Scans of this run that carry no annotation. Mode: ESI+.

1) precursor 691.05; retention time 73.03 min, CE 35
Mass:
230.16 295.14 438.40 439.21 509.21 537.62 564.49 565.81 577.15 599.73 617.88 631.37 654.98 673.32
Abund:
31 42 54 37 50 36 43 69 51 51 47 38 38 100

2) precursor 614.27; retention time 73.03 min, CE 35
Mass:
252.93 323.40 343.25 344.13 362.12 413.40 483.15 487.74 555.25 568.04 583.52 585.99 595.56 596.19
Abund:
21 17 24 20 42 33 19 49 21 43 16 16 38 100

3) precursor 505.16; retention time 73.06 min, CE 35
Mass:
253.07 254.13 447.37 448.16 460.18 487.53 488.43 498.01
Abund:
100 99 3 5 6 6 10 4

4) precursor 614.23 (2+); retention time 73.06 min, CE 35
Mass:
343.97 361.27 362.10 363.13 409.22 471.72 488.26 540.44 568.01 569.12 573.69 578.33 596.15 597.29
Abund:
42 14 19 29 14 13 16 12 17 24 12 23 100 56

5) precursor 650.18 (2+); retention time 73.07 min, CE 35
Mass:
397.98 524.06
Abund:
11 100

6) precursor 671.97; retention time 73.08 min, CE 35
Mass:
266.96 353.22 419.21 420.38 423.48 543.37 545.82 597.41 625.63 627.82 636.38 653.40 654.42 671.77
Abund:
39 36 39 35 80 36 72 33 51 49 35 100 58 36

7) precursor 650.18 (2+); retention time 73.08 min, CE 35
Mass:
398.04 524.15
Abund:
5 100

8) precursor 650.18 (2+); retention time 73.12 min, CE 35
Mass:
398.04 524.15
Abund:
13 100

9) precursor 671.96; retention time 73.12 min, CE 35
Mass:
249.06 252.95 351.37 391.23 412.44 419.22 420.45 436.66 455.57 545.30 597.47 653.35 654.30 672.07
Abund:
29 51 35 29 39 87 39 50 30 96 36 100 30 30

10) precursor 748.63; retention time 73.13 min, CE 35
Mass:
279.95 451.99 496.06 497.03 518.44 622.16 653.39 674.00 675.15 689.77 698.43 712.22 713.40 731.28
Abund:
34 88 100 35 27 54 31 24 37 95 32 22 55 26

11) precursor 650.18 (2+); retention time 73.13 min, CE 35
Mass:
398.05 524.09
Abund:
7 100

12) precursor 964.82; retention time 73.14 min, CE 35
Mass:
635.40 637.35 641.46 642.07 679.18 689.23 694.48 712.09 815.05 839.14 839.81 890.11 914.35 945.82
Abund:
30 32 24 26 30 33 68 73 25 66 100 39 28 27

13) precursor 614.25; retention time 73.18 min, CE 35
Mass:
253.46 343.05 360.60 361.96 455.24 474.34 487.53 538.08 551.39 568.45 569.14 596.15 597.09 603.40
Abund:
32 12 13 39 27 13 34 12 20 36 12 100 38 32

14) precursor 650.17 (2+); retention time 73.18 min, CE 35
Mass:
398.02 524.20
Abund:
7 100

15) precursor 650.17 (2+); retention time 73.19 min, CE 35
Mass:
398.08 524.15
Abund:
16 100

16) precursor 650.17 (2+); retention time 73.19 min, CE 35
Mass:
398.04 524.37
Abund:
3 100

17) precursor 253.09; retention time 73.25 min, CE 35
Mass:
104.91 130.07 150.87 151.89 165.92 168.09 170.22 186.22 198.00 208.00 226.10 227.25 239.08 253.34
Abund:
6 23 100 97 13 20 6 8 13 8 30 6 59 5

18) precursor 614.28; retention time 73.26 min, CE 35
Mass:
253.07 344.02 361.61 438.34 461.17 487.55 497.22 524.96 540.78 555.46 568.19 570.26 595.97 599.27
Abund:
15 13 15 12 11 21 12 10 9 9 39 24 100 10

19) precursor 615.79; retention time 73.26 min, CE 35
Mass:
207.04 253.12 343.46 363.13 380.93 406.97 455.48 523.35 527.48 555.35 569.10 570.19 597.24 598.10
Abund:
23 26 23 51 27 25 26 71 33 33 35 28 100 45

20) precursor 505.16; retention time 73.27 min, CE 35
Mass:
195.09 253.01 254.13 255.12 301.12 347.24 380.93 419.41 447.32 449.32 460.85 488.74 489.45 497.86
Abund:
11 75 100 55 10 10 10 13 10 22 19 15 20 14

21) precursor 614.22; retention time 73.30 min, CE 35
Mass:
253.40 254.24 344.38 361.00 361.90 487.67 523.32 539.41 568.34 578.15 579.15 595.80 596.80 597.56
Abund:
24 34 39 24 30 60 26 28 62 34 26 100 47 26

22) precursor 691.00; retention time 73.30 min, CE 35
Mass:
352.19 368.27 393.16 437.29 438.26 439.27 519.18 564.71 629.21 631.44 648.25 672.14 672.87 673.59
Abund:
34 36 35 56 100 50 54 60 70 36 36 35 90 58

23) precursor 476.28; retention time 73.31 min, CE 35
Mass:
335.34 458.23
Abund:
100 4

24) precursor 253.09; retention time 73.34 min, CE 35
Mass:
123.09 129.00 130.00 150.92 151.96 183.00 186.05 198.11 208.16 226.11 239.09 253.16
Abund:
6 12 5 58 100 3 5 8 4 14 14 4

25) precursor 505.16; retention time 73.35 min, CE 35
Mass:
184.10 253.03 271.10 297.43 313.36 357.21 417.23 431.24 443.11 459.20 461.09 487.40 495.70 496.67
Abund:
17 20 16 27 29 16 16 26 17 35 21 100 22 44

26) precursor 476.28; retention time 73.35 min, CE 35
Mass:
335.28 458.20
Abund:
100 4

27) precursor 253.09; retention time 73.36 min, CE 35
Mass:
129.07 129.98 130.95 151.01 152.01 153.03 154.12 167.17 179.07 185.16 199.16 227.22 237.19 240.08
Abund:
11 17 10 39 82 100 6 5 10 7 9 17 6 28

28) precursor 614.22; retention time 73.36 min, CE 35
Mass:
399.22 442.81 458.11 483.35 486.92 487.93 553.44 554.90 567.92 587.26 595.56 596.21 597.30 614.37
Abund:
26 19 18 20 20 31 28 32 23 19 28 100 26 17

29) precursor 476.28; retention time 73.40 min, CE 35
Mass:
335.27 458.35
Abund:
100 4

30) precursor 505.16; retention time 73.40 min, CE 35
Mass:
253.26 283.22 297.18 333.15 343.50 345.01 373.10 374.99 423.19 445.51 449.28 473.16 487.62 504.88
Abund:
100 76 52 40 30 41 55 48 35 36 30 46 31 45

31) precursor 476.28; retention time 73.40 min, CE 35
Mass:
335.36 336.27 459.25
Abund:
63 100 5

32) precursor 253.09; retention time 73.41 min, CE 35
Mass:
128.99 129.92 131.08 151.00 151.92 153.00 185.98 190.96 226.14 227.14 228.27 237.01 239.08 240.06
Abund:
11 20 5 50 89 100 5 5 7 23 5 20 5 22

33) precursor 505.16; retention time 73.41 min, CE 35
Mass:
159.11 253.06 254.39 313.04 327.14 346.21 349.94 420.42 430.72 432.44 443.30 478.98 487.52 488.67
Abund:
26 100 63 19 22 19 22 22 35 23 38 31 57 85

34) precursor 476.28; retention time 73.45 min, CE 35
Mass:
335.39 336.28 459.26
Abund:
46 100 5

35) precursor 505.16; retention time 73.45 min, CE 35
Mass:
235.54 253.22 255.09 317.47 360.01 371.33 373.09 376.22 417.41 431.26 473.41 474.91 487.51 504.86
Abund:
29 19 23 23 21 25 25 23 23 23 52 41 100 36

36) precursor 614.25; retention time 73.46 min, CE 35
Mass:
249.24 263.19 335.46 349.25 393.49 439.35 522.64 539.01 552.46 555.22 568.49 581.59 595.61 596.49
Abund:
44 20 21 22 21 20 21 24 20 54 67 25 25 100

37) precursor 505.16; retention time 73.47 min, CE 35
Mass:
299.15 313.21 333.25 343.17 345.33 347.80 358.39 446.29 461.25 463.15 472.67 478.54 487.38 488.34
Abund:
17 37 24 29 19 18 17 18 30 17 18 27 43 100

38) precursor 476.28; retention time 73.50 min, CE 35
Mass:
335.26 336.27 459.29
Abund:
48 100 4

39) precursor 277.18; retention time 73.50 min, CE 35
Mass:
235.13
Abund:
100

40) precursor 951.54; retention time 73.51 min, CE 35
Mass:
335.41 450.34 476.16 529.03 623.23 694.46 703.39 821.41 853.94 890.56 907.63 933.26
Abund:
43 4 100 5 12 4 8 3 4 5 9 5

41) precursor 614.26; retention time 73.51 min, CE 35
Mass:
271.91 353.26 355.52 424.33 426.05 427.49 447.29 471.77 552.37 556.43 570.31 583.24 596.48 604.57
Abund:
42 37 45 53 47 36 33 39 75 40 34 53 100 65

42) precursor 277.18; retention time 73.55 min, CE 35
Mass:
235.14
Abund:
100

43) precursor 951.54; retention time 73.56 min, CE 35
Mass:
335.34 476.12 622.51 641.37 675.05 722.98 771.73 809.41 820.87 877.77 919.04 932.60
Abund:
86 100 3 3 18 9 22 5 4 6 10 26

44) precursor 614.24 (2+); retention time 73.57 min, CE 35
Mass:
295.25 345.46 384.21 439.55 511.61 554.10 554.74 560.93 586.94 595.58 596.74 597.42 613.91 708.36
Abund:
33 22 25 41 28 24 27 24 29 100 64 32 22 44

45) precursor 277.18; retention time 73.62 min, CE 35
Mass:
235.11
Abund:
100

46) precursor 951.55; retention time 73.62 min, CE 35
Mass:
335.22 409.08 476.07 514.34 520.47 652.17 711.31 717.17 727.71 741.72 815.66 847.17 911.53 915.69
Abund:
24 6 100 10 8 10 8 14 7 6 5 7 7 10

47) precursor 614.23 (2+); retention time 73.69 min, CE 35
Mass:
237.08 253.18 308.58 394.67 425.27 434.10 476.41 498.46 525.96 581.68 582.35 584.34 595.80 596.78
Abund:
55 29 25 27 30 43 37 26 42 57 49 41 100 72

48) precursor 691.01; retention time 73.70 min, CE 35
Mass:
247.09 255.18 385.50 485.39 499.02 563.74 574.30 584.14 613.12 633.71 647.42 672.39 673.29 689.41
Abund:
39 39 28 37 34 31 53 33 32 34 46 63 100 37

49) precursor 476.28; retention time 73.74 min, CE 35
Mass:
335.26 458.18
Abund:
100 4

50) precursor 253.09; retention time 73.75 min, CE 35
Mass:
128.90 129.99 150.90 152.00 167.15 168.10 170.02 198.14 210.06 226.01 236.12 238.14 239.06 253.11
Abund:
12 8 100 77 4 6 4 11 4 19 12 6 30 44

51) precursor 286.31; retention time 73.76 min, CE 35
Mass:
268.30
Abund:
100

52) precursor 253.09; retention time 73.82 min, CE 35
Mass:
129.00 129.89 150.92 152.00 153.01 180.15 182.78 206.12 218.11 226.15 236.18 239.14 240.06 253.10
Abund:
11 8 100 91 10 8 9 8 8 15 28 23 8 13

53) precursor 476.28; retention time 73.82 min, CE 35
Mass:
335.27 458.27
Abund:
100 6

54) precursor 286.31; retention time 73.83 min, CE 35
Mass:
268.33 286.36
Abund:
100 3

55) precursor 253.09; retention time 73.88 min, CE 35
Mass:
128.97 129.95 151.02 151.99 162.15 175.92 180.08 206.05 208.08 210.08 226.05 236.15 238.97 253.07
Abund:
8 11 100 78 11 10 7 12 9 11 17 26 21 33

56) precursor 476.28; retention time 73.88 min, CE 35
Mass:
335.33 458.32
Abund:
100 5

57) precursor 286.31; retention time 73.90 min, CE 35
Mass:
268.28
Abund:
100

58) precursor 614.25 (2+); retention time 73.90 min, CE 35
Mass:
237.29 367.22 415.29 442.46 479.51 514.26 515.05 539.55 568.66 595.66 596.52 597.26 604.97 865.91
Abund:
76 27 30 40 29 26 29 32 30 100 39 26 41 28

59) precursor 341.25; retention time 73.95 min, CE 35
Mass:
307.29 325.19
Abund:
3 100

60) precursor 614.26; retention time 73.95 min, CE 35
Mass:
337.16 371.31 376.38 383.32 485.90 513.22 540.35 568.04 571.30 583.65 591.05 595.30 596.45 597.26
Abund:
13 16 13 14 18 15 13 20 28 23 14 32 100 15

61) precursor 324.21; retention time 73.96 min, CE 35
Mass:
212.04 268.16
Abund:
4 100

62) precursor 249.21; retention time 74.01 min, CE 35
Mass:
100.88 114.85 116.97 172.93 175.00 188.94 190.98 193.16 203.03 207.08 221.05 231.08
Abund:
5 35 10 100 13 4 5 4 6 8 5 25

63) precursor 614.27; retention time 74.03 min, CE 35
Mass:
193.78 237.94 239.31 293.21 382.22 401.33 460.86 493.38 568.46 570.65 579.32 582.20 595.53 596.55
Abund:
19 15 17 17 15 15 18 34 23 32 33 16 18 100

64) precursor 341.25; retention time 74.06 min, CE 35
Mass:
307.22 325.22
Abund:
5 100

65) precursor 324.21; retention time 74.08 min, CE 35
Mass:
268.14
Abund:
100

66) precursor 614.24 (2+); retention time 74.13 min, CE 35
Mass:
216.17 303.15 320.25 325.28 365.16 409.41 425.52 562.45 567.84 582.69 595.36 596.15 597.37 632.53
Abund:
22 17 18 20 22 27 22 20 20 20 38 100 45 17

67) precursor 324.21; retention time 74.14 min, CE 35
Mass:
212.07 268.13
Abund:
4 100

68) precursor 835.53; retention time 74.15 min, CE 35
Mass:
353.41 356.20 457.30 527.78 559.23 609.71 649.37 655.22 658.97 673.61 727.36 728.55 774.94 818.77
Abund:
41 36 50 36 57 82 37 46 100 45 39 61 53 59

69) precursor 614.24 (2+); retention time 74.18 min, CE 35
Mass:
367.27 403.33 438.49 442.26 495.52 502.69 511.42 525.27 539.35 578.01 579.03 583.64 595.51 596.17
Abund:
65 62 55 46 47 61 48 44 64 98 100 49 74 91

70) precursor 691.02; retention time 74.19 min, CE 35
Mass:
393.23 428.41 493.33 498.84 557.99 561.42 582.43 601.40 617.46 631.47 647.97 668.55 672.25 673.28
Abund:
42 27 49 33 29 47 40 46 28 30 35 78 100 81

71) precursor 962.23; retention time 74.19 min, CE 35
Mass:
459.55 515.38 569.59 586.34 631.38 684.11 685.27 770.14 772.63 810.81 816.11 886.23 902.65 943.42
Abund:
15 26 14 15 29 16 32 17 14 18 20 13 29 100

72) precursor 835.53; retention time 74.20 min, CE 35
Mass:
535.50 565.24 598.50 655.02 705.42 731.43 741.03 744.23 745.15 757.55 775.30 796.70 799.58 817.15
Abund:
40 39 39 57 77 38 70 43 43 58 100 37 42 47

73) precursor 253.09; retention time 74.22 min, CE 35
Mass:
130.01 150.93 152.02 162.04 176.12 198.16 206.06 208.18 210.10 218.18 226.16 236.14 239.05 253.21
Abund:
12 100 91 15 9 8 11 13 11 8 10 33 29 24

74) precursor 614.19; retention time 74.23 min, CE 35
Mass:
292.17 357.31 397.10 419.17 471.68 544.06 567.33 569.32 572.42 578.24 584.09 595.47 596.11 596.88
Abund:
50 45 37 40 34 37 35 41 43 39 76 40 54 100

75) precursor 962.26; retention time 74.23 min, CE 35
Mass:
323.09 475.41 653.47 659.56 757.62 765.36 781.58 799.54 830.33 865.28 869.28 926.16 943.94 962.51
Abund:
31 15 29 42 27 31 17 20 15 34 17 16 100 43

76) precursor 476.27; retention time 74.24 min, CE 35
Mass:
335.33 458.35
Abund:
100 7

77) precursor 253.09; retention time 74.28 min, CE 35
Mass:
130.04 150.88 152.00 162.11 172.03 176.11 184.01 186.27 206.09 210.09 226.03 236.11 239.00 253.17
Abund:
11 88 100 10 10 8 7 12 10 11 25 68 15 14

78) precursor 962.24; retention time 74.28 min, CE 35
Mass:
351.35 403.31 418.36 471.14 477.29 492.52 629.47 672.63 739.70 790.05 798.92 823.42 829.35 943.32
Abund:
44 32 36 53 48 31 64 100 70 44 34 32 60 78

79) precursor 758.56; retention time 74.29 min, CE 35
Mass:
280.11 281.08 383.10 429.30 493.94 578.36 596.93 615.04 653.40 690.40 700.28 722.68 735.50 740.26
Abund:
18 22 25 32 20 17 30 24 37 25 28 37 41 100

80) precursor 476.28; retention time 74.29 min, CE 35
Mass:
335.25 458.24
Abund:
100 10

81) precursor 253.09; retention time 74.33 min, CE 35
Mass:
128.94 129.93 150.87 151.97 162.16 167.01 176.02 206.06 210.06 226.12 236.06 239.02 240.13 253.26
Abund:
11 11 80 100 18 10 15 17 26 20 68 34 11 25

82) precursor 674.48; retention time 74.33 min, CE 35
Mass:
231.08 315.17 351.43 464.40 510.57 513.49 530.35 592.51 621.23 629.51 638.80 643.13 655.85 657.46
Abund:
5 6 6 7 6 100 11 5 6 7 6 13 25 9

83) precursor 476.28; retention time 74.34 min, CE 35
Mass:
335.27 458.22
Abund:
100 20

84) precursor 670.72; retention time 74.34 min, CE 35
Mass:
219.21 357.28 365.03 394.31 471.35 490.33 596.16 604.36 611.28 620.23 634.19 646.97 652.35 652.95
Abund:
13 12 13 13 13 14 15 26 14 17 20 23 100 18

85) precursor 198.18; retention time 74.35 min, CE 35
Mass:
68.94 78.86 80.92 82.95 92.98 94.93 96.95 99.96 106.98 110.96 113.98 121.06 124.94 180.09
Abund:
53 21 43 94 45 45 100 36 55 52 30 53 19 44

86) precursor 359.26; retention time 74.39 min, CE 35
Mass:
211.22 231.06 247.29 251.18 265.11 270.76 297.42 313.27 315.22 317.43 323.09 331.38 341.28
Abund:
4 5 7 11 13 5 8 3 4 3 7 5 100

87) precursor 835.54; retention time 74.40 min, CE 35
Mass:
383.42 434.03 455.35 523.72 579.46 653.58 702.32 705.07 705.97 747.37 759.43 807.04 807.93 818.03
Abund:
25 24 28 25 25 43 61 22 43 81 30 100 22 40

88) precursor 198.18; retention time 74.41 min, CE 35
Mass:
68.89 80.91 82.92 85.95 92.95 94.96 96.90 99.98 106.93 111.00 114.03 120.94 128.08 180.04
Abund:
47 69 100 27 33 56 100 32 57 43 36 42 26 48

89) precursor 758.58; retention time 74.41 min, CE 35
Mass:
256.21 265.16 340.98 395.53 500.10 569.78 668.78 684.18 686.91 712.14 724.33 730.93 740.25 749.33
Abund:
63 43 56 43 43 48 48 72 43 68 71 50 100 90

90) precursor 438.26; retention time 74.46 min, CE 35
Mass:
297.29 318.41 376.97 392.24 419.53 420.20
Abund:
48 9 4 4 9 100

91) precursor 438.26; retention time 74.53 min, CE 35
Mass:
297.22 318.43 377.05 420.10
Abund:
50 4 7 100

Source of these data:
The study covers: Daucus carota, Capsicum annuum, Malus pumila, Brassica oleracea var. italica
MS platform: LTQ-FT (Thermo Fisher Scientific)
Run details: isolate: KDRI2022_SE62_KP010; organism: Citrus unshiu; tissue: peeled fruit
Project: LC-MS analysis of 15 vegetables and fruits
